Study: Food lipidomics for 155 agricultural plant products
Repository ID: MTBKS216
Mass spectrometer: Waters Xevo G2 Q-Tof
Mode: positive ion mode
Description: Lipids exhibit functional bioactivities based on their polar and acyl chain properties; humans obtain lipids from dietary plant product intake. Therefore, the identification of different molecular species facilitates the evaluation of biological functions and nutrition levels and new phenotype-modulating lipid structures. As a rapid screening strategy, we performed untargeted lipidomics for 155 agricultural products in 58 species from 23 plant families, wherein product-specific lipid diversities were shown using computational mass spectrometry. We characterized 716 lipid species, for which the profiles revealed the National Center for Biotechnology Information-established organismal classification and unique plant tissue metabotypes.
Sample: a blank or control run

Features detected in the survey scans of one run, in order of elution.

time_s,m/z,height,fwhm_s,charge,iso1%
396,149.020,3.6e2,1,-,-
396,219.172,2.1e2,3,-,-
396,149.029,2.8e2,2,-,-
397,413.264,2.9e2,2,-,-
397,155.115,2.2e2,2,-,-
397,338.343,4.3e2,5,-,-
397,155.118,2.3e2,2,-,-
397,241.197,1.9e2,3,-,-
397,151.125,4.3e2,2,-,-
398,199.172,4.4e2,1,-,-
398,251.192,3.1e2,3,-,-
398,156.138,3.7e2,2,-,-
398,111.093,1.6e2,2,-,-
399,139.127,3.1e2,5,-,-
399,198.160,2.7e2,1,-,-
399,195.126,1.8e2,1,-,-
399,114.092,2.8e2,2,-,-
399,251.124,2.5e2,3,-,-
399,450.356,5.0e2,2,-,-
399,413.266,2.1e2,2,-,-
399,151.119,2.1e2,2,-,-
399,517.300,3.5e2,2,-,-
399,237.175,1.6e2,3,-,-
400,392.280,3.9e2,3,-,-
400,151.124,4.0e2,1,-,-
400,231.154,3.7e2,2,-,-
401,167.036,3.9e2,2,-,-
401,234.054,2.5e2,2,-,-
402,279.155,4.4e2,2,-,-
402,228.194,3.5e2,2,-,-
402,151.121,2.6e2,1,-,-
403,183.148,5.2e2,4,-,-
403,149.023,3.8e2,3,-,-
403,158.155,1.8e2,3,-,-
403,219.176,4.3e2,2,-,-
403,371.318,1.6e2,4,-,-
403,128.109,4.3e2,7,-,-
403,156.133,3.3e2,1,-,-
403,114.093,2.6e2,4,-,-
403,205.085,1.9e2,3,-,-
